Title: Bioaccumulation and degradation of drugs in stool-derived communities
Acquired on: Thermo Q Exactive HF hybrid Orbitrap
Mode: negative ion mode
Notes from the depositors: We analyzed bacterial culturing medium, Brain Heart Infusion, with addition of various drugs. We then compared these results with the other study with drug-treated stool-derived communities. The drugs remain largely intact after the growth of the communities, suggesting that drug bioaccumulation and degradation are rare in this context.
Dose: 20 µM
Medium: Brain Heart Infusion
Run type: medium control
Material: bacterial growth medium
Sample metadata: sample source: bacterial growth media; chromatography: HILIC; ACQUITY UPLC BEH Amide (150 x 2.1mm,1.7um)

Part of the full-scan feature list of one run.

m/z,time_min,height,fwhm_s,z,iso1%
384.178,1.42,1.5e5,10,-,-
158.050,1.42,1.4e5,15,-,-
411.225,1.43,6.7e5,8,-,-
201.088,1.43,4.7e5,9,-,-
313.141,1.43,3.9e5,5,-,-
182.057,1.43,2.2e5,5,-,-
274.130,1.43,1.7e5,6,-,-
227.039,1.43,1.3e5,2,-,-
133.021,1.44,9.3e5,12,1,8
367.163,1.44,3.5e5,5,-,-
290.125,1.44,2.7e5,7,-,-
247.044,1.44,2.7e5,15,-,-
252.948,1.44,2.2e5,32,-,-
194.988,1.44,1.6e5,45,-,-
198.077,1.44,1.6e5,17,-,-
133.077,1.44,9.8e5,3,-,-
125.046,1.44,9.5e5,7,-,-
100.933,1.44,8.8e5,26,-,-
246.088,1.44,4.7e5,7,1,23
301.997,1.44,1.4e5,6,-,-
133.056,1.45,3.1e5,4,-,-
246.065,1.45,2.4e5,8,-,-
269.115,1.45,2.0e5,32,-,-
336.130,1.45,1.4e5,10,-,-
115.920,1.46,9.1e5,10,-,-
222.974,1.46,4.3e5,13,-,-
215.973,1.46,2.3e5,13,-,-
232.975,1.46,2.0e5,14,-,-
298.104,1.46,1.7e5,7,-,-
133.079,1.46,9.2e5,2,-,-
369.130,1.46,3.7e5,4,-,-
213.088,1.46,2.0e5,12,-,-
263.071,1.47,1.1e6,16,-,-
182.996,1.47,5.8e5,10,-,-
346.115,1.47,5.2e5,5,-,-
248.033,1.47,5.2e5,5,-,-
250.030,1.47,1.9e5,4,-,-
126.066,1.47,1.8e5,6,-,-
339.123,1.47,1.7e5,5,-,-
153.066,1.47,1.5e5,6,-,-
100.933,1.48,7.2e5,8,-,-
258.062,1.48,4.4e5,4,-,-
316.107,1.48,4.0e5,7,-,-
176.082,1.48,2.6e5,10,-,-
203.082,1.48,2.5e5,6,-,-
245.045,1.48,1.8e5,8,-,-
393.037,1.48,1.4e5,9,-,-
133.077,1.48,6.7e5,11,-,-
248.023,1.48,4.0e5,7,-,-
310.120,1.48,3.8e5,8,1,29
300.073,1.48,2.5e5,5,-,-
398.193,1.48,2.5e5,6,-,-
218.026,1.48,1.6e5,8,-,-
454.183,1.49,6.5e5,5,1,25
326.049,1.49,4.0e5,5,-,-
152.035,1.49,2.8e5,5,-,-
333.083,1.49,2.5e5,8,-,-
270.066,1.50,4.5e5,6,-,-
179.034,1.50,1.8e5,12,-,-
296.042,1.50,1.6e5,6,-,-
196.072,1.52,5.2e5,8,-,-
362.092,1.52,1.3e5,6,-,-
129.019,1.53,3.7e5,6,-,-
183.041,1.53,1.8e5,10,-,-
430.220,1.53,1.7e5,7,-,-
200.056,1.54,3.3e5,7,-,-
329.097,1.54,1.4e5,6,-,-
189.033,1.55,1.0e6,6,1,8
424.176,1.55,7.4e5,6,1,19
376.181,1.55,2.9e5,10,-,-
470.160,1.55,2.7e5,7,-,-
277.184,1.55,2.7e5,6,-,-
291.200,1.55,2.0e5,10,-,-
155.046,1.55,1.9e5,5,-,-
264.088,1.55,1.7e5,6,-,-
270.110,1.55,1.6e5,6,-,-
305.216,1.55,1.3e5,8,-,-
224.104,1.55,2.5e5,6,-,-
128.996,1.55,2.2e5,44,-,-
113.008,1.55,2.0e5,3,-,-
128.959,1.55,1.8e5,12,-,-
232.939,1.55,1.8e5,10,-,-
431.161,1.55,1.4e5,5,-,-
215.103,1.56,7.5e5,28,-,-
184.043,1.56,2.5e5,7,-,-
500.225,1.56,2.0e5,8,-,-
357.080,1.56,1.5e5,7,-,-
172.061,1.57,1.3e6,8,1,9
302.092,1.57,5.0e5,3,-,-
321.109,1.57,3.3e5,6,-,-
214.108,1.57,2.9e5,10,-,-
119.028,1.57,2.1e5,3,-,-
235.926,1.57,2.0e5,25,-,-
209.066,1.57,1.7e5,20,-,-
80.964,1.57,1.3e5,16,-,-
187.022,1.57,2.1e5,6,-,-
191.013,1.57,1.8e5,13,-,-
94.994,1.58,5.5e5,19,-,-
236.056,1.58,5.3e5,12,-,-
128.071,1.58,4.6e5,8,-,-
113.988,1.58,4.2e5,23,-,-
261.079,1.58,2.8e5,4,-,-
165.019,1.58,2.4e5,8,-,-
223.020,1.58,2.3e5,15,-,-
104.034,1.58,2.3e5,5,-,-
189.040,1.58,1.9e5,5,-,-
460.231,1.58,1.6e5,13,-,-
251.015,1.58,1.3e5,11,-,-
72.992,1.58,1.3e5,13,-,-
239.077,1.59,8.2e5,3,1,14
101.024,1.59,7.7e5,5,-,-
362.149,1.59,5.9e5,5,1,17
233.028,1.59,3.6e5,4,-,-
389.168,1.59,3.6e5,6,-,-
191.001,1.59,3.5e5,5,-,-
133.023,1.59,3.4e5,3,-,-
181.017,1.59,2.7e5,10,-,-
246.067,1.59,2.5e5,2,-,-
147.026,1.59,2.4e5,6,-,-
348.076,1.59,1.7e5,4,-,-
292.997,1.59,1.5e5,3,-,-
261.059,1.59,1.5e5,3,-,-
247.063,1.60,1.1e6,3,1,11
218.960,1.60,7.0e5,5,-,-
446.215,1.60,3.0e5,4,-,-
159.007,1.60,2.3e5,10,-,-
410.134,1.60,2.3e5,4,-,-
87.022,1.60,1.8e5,7,-,-
522.177,1.60,1.7e5,3,-,-
278.099,1.60,1.6e5,8,-,-
299.016,1.60,1.6e5,17,-,-
155.011,1.60,1.5e5,6,-,-
68.995,1.60,1.4e6,8,-,-
61.987,1.60,8.4e5,8,-,-
129.019,1.60,8.4e5,6,-,-
127.000,1.60,3.2e5,7,-,-
347.146,1.60,2.1e5,4,-,-
174.022,1.60,1.7e5,8,-,-
286.061,1.60,1.6e5,2,-,-
160.061,1.61,1.1e6,6,-,-
254.089,1.61,8.9e5,4,-,-
177.022,1.61,7.9e5,10,-,-
478.186,1.61,3.1e5,4,-,-
175.061,1.61,2.9e5,6,-,-
263.104,1.61,2.0e5,6,-,-
621.326,1.61,1.7e5,6,-,-
294.119,1.61,1.6e5,6,-,-
183.077,1.61,1.5e5,6,-,-
381.116,1.61,1.4e5,6,-,-
277.096,1.62,9.8e5,8,-,-
393.134,1.62,8.2e5,5,1,17
325.081,1.62,7.4e5,7,1,20
188.056,1.62,7.4e5,12,-,-
268.105,1.62,5.0e5,5,-,-
440.166,1.62,3.7e5,11,-,-
414.188,1.62,3.7e5,8,-,-
341.043,1.62,3.2e5,8,-,-
383.144,1.62,2.3e5,5,-,-
614.287,1.62,2.1e5,5,-,-
402.188,1.62,1.9e5,4,-,-
339.096,1.62,1.7e5,8,-,-
779.293,1.62,1.7e5,4,-,-
172.020,1.62,1.6e5,4,-,-
437.241,1.62,1.5e5,13,-,-
461.087,1.62,1.3e5,5,-,-
653.353,1.62,1.3e5,4,-,-
313.032,1.62,1.3e5,6,-,-
145.050,1.62,1.3e5,2,-,-
469.230,1.62,7.3e5,4,1,30
60.279,1.62,6.9e5,5,-,-
285.055,1.62,5.0e5,5,-,-
376.174,1.62,4.3e5,3,1,40
372.160,1.62,4.0e5,5,-,-
133.079,1.62,3.7e5,4,-,-
279.093,1.62,3.3e5,10,-,-
505.229,1.62,3.2e5,5,1,31
458.178,1.62,2.1e5,2,-,-
457.231,1.62,1.6e5,10,-,-
403.172,1.62,1.6e5,9,-,-
349.013,1.62,1.6e5,18,-,-
197.129,1.63,1.4e6,6,1,13
60.280,1.63,6.9e5,5,-,-
242.117,1.63,6.6e5,5,-,-
180.052,1.63,4.7e5,4,-,-
197.042,1.63,4.2e5,5,-,-
387.050,1.63,3.9e5,6,-,-
222.063,1.63,3.6e5,4,-,-
374.172,1.63,3.2e5,7,-,-
527.182,1.63,2.7e5,4,-,-
120.811,1.63,1.7e5,5,-,-
224.005,1.63,1.6e5,5,-,-
419.150,1.63,1.6e5,4,-,-
359.136,1.63,1.5e5,6,-,-
120.814,1.63,1.5e5,5,-,-
301.012,1.63,1.5e5,11,-,-
242.175,1.63,1.5e5,5,-,-
170.023,1.64,3.5e5,5,-,-
107.035,1.64,3.0e5,5,-,-
313.131,1.64,2.6e5,5,-,-
358.162,1.64,2.3e5,3,-,-
139.006,1.64,2.0e5,5,-,-
395.077,1.64,2.0e5,5,-,-
450.188,1.64,1.3e5,3,-,-
147.066,1.64,5.3e5,13,-,-
133.612,1.64,1.8e5,5,-,-
134.483,1.64,1.8e5,5,-,-
240.071,1.64,1.5e5,7,-,-
167.055,1.65,3.4e5,5,-,-
309.107,1.65,2.9e5,6,-,-
285.019,1.65,1.7e5,5,-,-
220.098,1.66,3.7e5,8,-,-
288.109,1.66,1.9e5,8,-,-
281.026,1.66,1.7e5,6,-,-
121.297,1.66,1.4e5,5,-,-
208.061,1.66,4.7e5,8,-,-
243.044,1.66,2.3e5,7,-,-
237.007,1.66,2.2e5,6,-,-
529.125,1.66,1.9e5,3,-,-
432.126,1.66,1.9e5,4,-,-
416.131,1.66,1.7e5,3,-,-
542.227,1.66,1.6e5,4,-,-
495.118,1.67,9.6e5,3,1,22
135.011,1.67,4.8e5,4,-,-
379.082,1.67,4.2e5,3,-,-
140.035,1.67,3.8e5,8,-,-
299.034,1.67,3.4e5,4,-,-
361.108,1.67,3.0e5,3,-,-
518.226,1.67,2.8e5,4,-,-
141.018,1.67,2.6e5,3,-,-
570.242,1.67,2.5e5,4,-,-
471.174,1.67,2.4e5,3,-,-
391.136,1.67,2.1e5,3,-,-
421.093,1.67,2.0e5,3,-,-
360.998,1.67,1.7e5,5,-,-
517.215,1.67,1.6e5,4,-,-
200.092,1.67,1.5e5,10,-,-
242.001,1.67,1.5e5,3,-,-
342.987,1.68,1.4e6,3,1,11
339.065,1.68,5.9e5,4,-,-
311.050,1.68,3.9e5,3,-,-
92.024,1.68,3.8e5,5,-,-
388.993,1.68,3.5e5,4,-,-
459.175,1.68,3.0e5,3,-,-
494.122,1.68,2.4e5,3,-,-
371.071,1.68,2.4e5,4,-,-
507.141,1.68,1.6e5,3,-,-
247.056,1.68,1.6e5,6,-,-
455.251,1.68,1.6e5,11,-,-
345.038,1.68,1.5e5,5,-,-
249.019,1.68,1.3e5,16,-,-
333.094,1.69,8.1e5,4,-,-
385.089,1.69,5.1e5,3,-,-
244.059,1.69,4.7e5,5,-,-
152.035,1.69,3.9e5,4,-,-
361.089,1.69,2.9e5,4,-,-
413.183,1.69,2.8e5,3,-,-
534.294,1.69,2.3e5,7,-,-
421.068,1.69,1.7e5,3,-,-
496.158,1.69,1.7e5,3,-,-
66.143,1.69,1.3e5,3,-,-
468.075,1.69,1.3e5,2,-,-
327.024,1.69,1.4e6,5,1,12
347.073,1.69,1.1e6,3,1,19
60.766,1.69,8.3e5,4,-,-
110.024,1.69,8.0e5,4,-,-
244.082,1.69,7.9e5,6,-,-
200.056,1.69,7.5e5,4,-,-
60.765,1.69,5.6e5,5,-,-
72.268,1.69,5.3e5,4,-,-
452.131,1.69,4.8e5,4,1,30
72.266,1.69,4.7e5,4,-,-
405.115,1.69,4.4e5,3,-,-
381.061,1.69,3.2e5,4,-,-
389.062,1.69,2.6e5,4,-,-
375.116,1.69,2.6e5,2,-,-
504.184,1.69,2.5e5,3,-,-
404.131,1.69,2.5e5,4,-,-
344.074,1.69,2.4e5,4,-,-
234.956,1.69,2.0e5,3,-,-
472.104,1.69,1.7e5,3,-,-
129.038,1.69,1.6e5,20,-,-
572.258,1.69,1.6e5,3,-,-
166.050,1.69,1.5e5,5,-,-
89.263,1.69,1.5e5,4,-,-
184.958,1.69,1.3e5,3,-,-
544.169,1.70,1.5e6,3,1,32
448.158,1.70,9.4e5,3,1,21
136.027,1.70,5.6e5,4,-,-
118.040,1.70,5.3e5,4,-,-
141.019,1.70,3.6e5,4,-,-
487.133,1.70,2.0e5,2,-,-
235.082,1.70,1.9e5,7,-,-
181.036,1.70,1.8e5,3,-,-
379.101,1.71,1.0e6,3,1,21
61.987,1.71,8.1e5,5,-,-
451.067,1.71,5.2e5,3,-,-
103.003,1.71,3.0e5,6,-,-
245.114,1.71,3.0e5,6,-,-
244.094,1.71,1.4e5,4,-,-
435.119,1.71,6.4e5,3,-,-
322.105,1.71,6.1e5,5,1,21
262.039,1.71,6.1e5,5,-,-
518.145,1.71,5.7e5,3,1,33
260.114,1.71,5.3e5,5,-,-
335.111,1.71,4.2e5,2,-,-
503.200,1.71,3.1e5,5,-,-
349.127,1.71,2.7e5,3,-,-
127.000,1.71,2.0e5,6,-,-
296.125,1.71,1.9e5,6,-,-
292.083,1.71,1.8e5,6,-,-
493.125,1.71,1.8e5,3,-,-
262.093,1.71,1.3e5,3,-,-
169.098,1.72,5.9e5,5,-,-
567.196,1.72,5.0e5,4,1,30
273.146,1.72,3.4e5,9,-,-
490.194,1.72,3.4e5,4,-,-
317.978,1.72,3.1e5,5,-,-
358.198,1.72,2.5e5,5,-,-
347.111,1.72,2.5e5,2,-,-
299.125,1.72,2.1e5,5,-,-
110.785,1.72,1.4e5,2,-,-
254.045,1.72,1.3e5,3,-,-
188.002,1.73,9.6e5,5,-,-
329.135,1.73,7.0e5,6,1,13
263.071,1.73,6.0e5,5,-,-
476.179,1.73,5.3e5,3,-,-
488.179,1.73,3.4e5,3,-,-
267.060,1.73,3.3e5,4,-,-
471.185,1.73,3.2e5,3,-,-
370.101,1.73,2.0e5,4,-,-
402.128,1.73,1.9e5,2,-,-
100.003,1.73,1.9e5,8,-,-
214.085,1.73,1.5e5,4,-,-
192.033,1.73,1.4e5,7,-,-
313.032,1.73,1.4e5,4,-,-
91.005,1.73,1.4e5,9,-,-
441.200,1.73,1.4e5,3,-,-
230.067,1.73,1.3e5,3,-,-
68.995,1.74,1.1e6,16,-,-
148.043,1.74,9.5e5,5,-,-
191.049,1.74,9.2e5,4,-,-
201.088,1.74,7.6e5,5,-,-
155.082,1.74,6.8e5,3,-,-
399.152,1.74,5.3e5,3,-,-
383.132,1.74,4.4e5,6,-,-
411.153,1.74,4.2e5,3,-,-
139.050,1.74,4.0e5,3,-,-
200.069,1.74,3.2e5,3,-,-
305.042,1.74,3.1e5,3,-,-
263.104,1.74,2.5e5,6,-,-
310.997,1.74,2.1e5,5,-,-
127.050,1.74,2.1e5,5,-,-
310.551,1.74,1.9e5,3,-,-
313.650,1.74,1.7e5,4,-,-
78.274,1.74,1.6e5,5,-,-
279.060,1.74,1.6e5,5,-,-
205.091,1.74,1.4e5,5,-,-
267.010,1.74,1.4e5,4,-,-
317.007,1.74,1.3e5,4,-,-
508.216,1.74,1.4e6,5,1,33
78.025,1.74,9.9e5,5,-,-
78.023,1.74,9.6e5,5,-,-
512.157,1.74,7.4e5,3,1,28
298.997,1.74,6.6e5,4,-,-
136.991,1.74,5.3e5,6,-,-
167.082,1.74,5.3e5,4,-,-
354.106,1.74,4.5e5,6,-,-
350.051,1.74,4.3e5,3,-,-
300.157,1.74,3.1e5,6,-,-
146.045,1.74,3.0e5,7,-,-
408.117,1.74,3.0e5,5,-,-
134.019,1.74,2.9e5,5,-,-
413.168,1.74,2.9e5,3,-,-
273.109,1.74,2.6e5,11,-,-
201.034,1.74,2.3e5,4,-,-
352.048,1.74,2.1e5,3,-,-
190.072,1.74,2.0e5,3,-,-
363.029,1.74,1.8e5,11,-,-
128.959,1.74,1.8e5,8,-,-
373.123,1.74,1.6e5,3,-,-
413.025,1.74,1.6e5,5,-,-
220.065,1.74,1.5e5,6,-,-
116.542,1.74,1.5e5,3,-,-
216.033,1.74,1.4e5,5,-,-
78.275,1.74,1.4e5,4,-,-
116.544,1.74,1.4e5,3,-,-
541.173,1.75,1.5e6,3,1,20
458.146,1.75,6.3e5,3,-,-
474.094,1.75,3.6e5,3,-,-
540.176,1.75,3.1e5,4,-,-
421.135,1.75,3.0e5,3,-,-
204.981,1.75,2.2e5,6,-,-
453.072,1.75,2.2e5,3,-,-
252.088,1.75,1.9e5,15,-,-
247.039,1.75,1.8e5,4,-,-
349.076,1.75,1.7e5,7,-,-
595.285,1.75,1.6e5,5,-,-
290.034,1.75,1.5e5,5,-,-
433.134,1.75,1.5e5,3,-,-
356.183,1.75,1.4e5,3,-,-
